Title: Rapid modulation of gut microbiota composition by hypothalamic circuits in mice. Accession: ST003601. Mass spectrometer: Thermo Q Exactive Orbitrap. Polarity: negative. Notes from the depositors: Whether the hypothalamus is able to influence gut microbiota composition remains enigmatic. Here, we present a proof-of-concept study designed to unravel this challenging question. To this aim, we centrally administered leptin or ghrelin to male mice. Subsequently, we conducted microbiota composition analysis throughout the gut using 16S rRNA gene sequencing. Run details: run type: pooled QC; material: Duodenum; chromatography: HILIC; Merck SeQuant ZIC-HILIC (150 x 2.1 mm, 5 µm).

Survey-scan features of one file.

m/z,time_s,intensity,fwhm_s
307.8730,1800,2.6e4,26
177.9139,1800,2.6e4,62
140.0114,1804,5.9e4,123
232.0463,1804,3.0e4,42
208.9740,1804,2.8e4,20
255.9221,1804,2.2e4,33
182.9820,1807,4.4e5,87
91.0278,1807,1.7e5,29
174.0419,1807,2.9e4,46
249.8164,1810,2.4e4,29
193.8163,1810,2.3e4,97
251.8384,1813,3.4e4,33
123.9357,1813,2.8e4,26
320.8417,1813,2.1e4,23
112.9827,1816,8.7e4,42
127.0526,1816,2.5e4,42
88.9886,1820,1.5e5,225
183.0005,1820,1.4e5,100
103.0410,1820,3.0e4,52
260.8155,1820,2.9e4,26
142.9250,1820,2.8e4,78
276.9705,1820,2.7e4,33
122.0372,1820,2.5e4,120
158.0833,1820,2.1e4,45
200.0322,1820,2.0e4,29
83.0255,1823,4.4e5,171
121.0420,1823,3.1e4,126
74.9403,1823,2.4e4,46
182.9751,1826,6.8e4,97
202.9297,1826,3.2e4,136
253.8347,1826,2.6e4,52
113.0189,1826,2.2e4,42
171.9482,1830,2.6e4,29
210.8432,1830,2.4e4,32
82.9723,1833,4.1e5,26
112.9910,1833,9.1e4,152
106.0422,1833,6.1e4,62
130.0423,1833,3.3e4,29
160.8503,1833,3.0e4,52
273.0754,1833,2.3e4,29
143.8691,1833,2.2e4,36
91.0015,1836,6.8e5,29
229.0164,1836,3.7e4,75
182.9702,1836,3.4e4,26
112.8973,1836,2.7e4,106
143.0362,1836,2.4e4,49
182.9599,1836,2.2e4,32
178.9213,1836,2.0e4,36
251.8385,1839,4.8e4,19
119.9499,1839,4.0e4,26
94.0166,1839,3.0e4,39
82.0301,1839,2.8e4,68
185.0830,1839,2.6e4,78
184.9852,1839,2.6e4,16
177.9138,1839,2.3e4,35
164.0726,1839,2.0e4,42
299.9189,1843,2.9e4,62
211.0981,1843,2.0e4,29
66.0097,1846,4.3e5,132
191.8592,1846,6.2e4,26
229.0130,1846,6.1e4,97
169.0153,1846,3.9e4,75
180.9244,1846,2.3e4,42
322.8387,1846,1.9e4,23
83.0255,1849,4.7e5,58
183.0192,1849,2.6e4,42
424.1772,1849,2.4e4,29
188.9502,1849,2.1e4,32
132.0216,1849,1.9e4,29
127.8713,1849,1.6e4,29
82.9724,1852,4.1e5,29
181.9484,1852,3.6e4,87
195.0518,1852,3.2e4,23
157.8844,1852,2.1e4,36
81.9786,1852,1.7e4,29
182.9827,1855,3.4e5,48
132.0314,1855,2.6e4,52
132.9859,1855,2.5e4,48
137.0116,1855,2.3e4,23
201.1135,1855,2.1e4,13
112.9827,1859,7.5e4,23
142.9740,1859,3.8e4,93
155.8753,1859,2.3e4,29
92.0105,1862,3.6e4,35
145.0166,1862,3.2e4,26
128.9303,1862,3.1e4,132
137.9680,1862,2.9e4,32
113.0257,1862,2.6e4,45
127.0526,1862,2.5e4,19
144.0677,1865,2.1e4,32
158.0833,1865,2.0e4,48
161.0114,1868,3.9e4,162
123.9357,1868,3.3e4,106
187.0623,1868,3.3e4,120
174.9650,1868,3.1e4,77
100.0048,1868,2.6e4,35
253.8348,1868,2.6e4,39
245.8194,1868,2.6e4,26
193.0875,1868,2.6e4,35
89.0251,1872,5.9e5,13
183.0052,1872,1.8e5,110
140.9771,1872,3.8e4,64
120.9292,1872,3.8e4,119
150.0319,1872,2.8e4,16
200.9320,1872,2.7e4,26
224.8278,1872,2.6e4,48
194.9068,1872,2.4e4,90
140.9873,1875,1.1e5,110
90.9844,1875,4.0e4,58
222.8301,1875,2.9e4,126
103.0410,1875,2.7e4,71
265.8504,1875,2.5e4,32
197.0230,1875,2.5e4,16
127.8714,1875,1.9e4,23
112.9827,1878,6.2e4,29
117.0571,1878,3.0e4,90
182.9585,1878,2.7e4,39
89.0251,1881,6.3e5,23
92.0106,1881,3.7e4,48
164.8920,1881,2.5e4,29
168.0313,1881,2.3e4,23
170.9783,1881,2.1e4,19
74.9403,1881,2.0e4,32
137.9062,1881,1.6e4,32
91.0014,1884,6.0e5,61
183.0102,1884,3.4e4,123
177.0425,1884,2.4e4,26
128.9955,1884,2.4e4,81
130.0422,1884,1.8e4,51
63.9925,1888,8.4e4,61
112.9827,1888,7.3e4,35
116.0367,1888,2.8e4,23
90.0103,1888,2.6e4,26
90.9804,1891,1.1e5,19
199.8875,1891,3.7e4,45
299.9188,1891,3.7e4,42
204.9740,1891,2.9e4,48
204.9324,1891,2.7e4,84
193.0875,1891,2.7e4,23
90.0283,1891,2.5e4,106
221.0015,1891,2.4e4,42
82.0302,1891,2.0e4,19
91.0284,1894,1.2e5,16
182.9249,1894,5.2e4,26
149.9892,1894,4.0e4,32
91.0217,1894,3.4e4,94
97.0052,1894,2.2e4,29
91.9907,1897,4.4e4,51
180.8412,1897,2.6e4,19
222.9030,1897,2.6e4,29
191.1083,1897,2.5e4,48
200.0323,1897,2.2e4,26
137.0003,1901,6.4e4,32
146.0219,1901,2.4e4,32
132.0216,1901,2.2e4,42
147.0211,1901,2.0e4,58
61.9865,1904,7.9e4,39
182.9735,1904,5.3e4,19
267.0208,1904,2.9e4,58
90.9839,1907,5.5e4,23
130.0521,1907,2.7e4,39
179.0217,1907,2.5e4,45
191.0201,1907,1.8e4,26
91.0018,1910,5.4e5,45
106.0422,1910,1.1e5,19
110.0373,1910,3.4e4,32
107.0374,1910,2.8e4,32
186.9191,1910,2.2e4,26
276.9704,1910,2.2e4,19
124.9853,1913,6.1e5,181
66.0097,1913,4.5e5,26
69.0094,1913,9.3e4,190
180.9244,1913,3.4e4,51
136.8957,1913,3.2e4,45
94.0121,1913,2.8e4,51
84.0207,1913,2.0e4,23
83.0255,1917,4.7e5,42
92.0107,1917,3.8e4,45
424.1773,1917,3.1e4,48
353.2004,1917,2.6e4,26
109.0169,1917,2.5e4,48
119.0263,1917,2.4e4,13
122.0372,1917,2.2e4,16
129.0400,1917,2.0e4,23
215.8773,1920,2.7e4,29
245.8195,1920,2.4e4,19
133.9965,1920,1.9e4,19
90.0103,1923,2.5e4,29
128.9956,1923,2.1e4,26
194.0828,1923,2.0e4,16
146.9729,1926,5.6e4,51
169.0153,1926,3.6e4,42
168.0314,1926,3.1e4,48
183.0173,1929,3.6e4,55
260.8153,1929,2.7e4,26
167.9983,1929,2.7e4,32
203.0362,1929,1.8e4,23
61.9902,1933,6.6e4,29
137.0003,1933,5.9e4,19
229.0884,1933,2.9e4,35
189.0417,1933,2.5e4,23
147.9714,1933,2.2e4,48
182.9738,1936,4.8e4,26
91.0014,1939,6.1e5,23
66.0097,1942,4.3e5,13
228.9792,1942,7.9e4,29
142.9829,1942,3.0e4,32
245.9471,1942,2.8e4,32
137.9679,1942,2.7e4,29
91.0223,1942,2.6e4,39
142.9250,1942,2.6e4,32
82.0302,1942,2.5e4,35
69.9991,1942,1.7e4,68
94.0166,1946,3.0e4,58
382.1308,1946,2.1e4,26
66.0097,1952,4.3e5,19
166.0552,1952,3.2e4,42
91.0188,1955,4.1e4,84
140.9770,1955,2.6e4,48
61.9755,1955,2.1e4,23
130.0521,1955,2.0e4,39
106.0422,1965,1.3e5,26
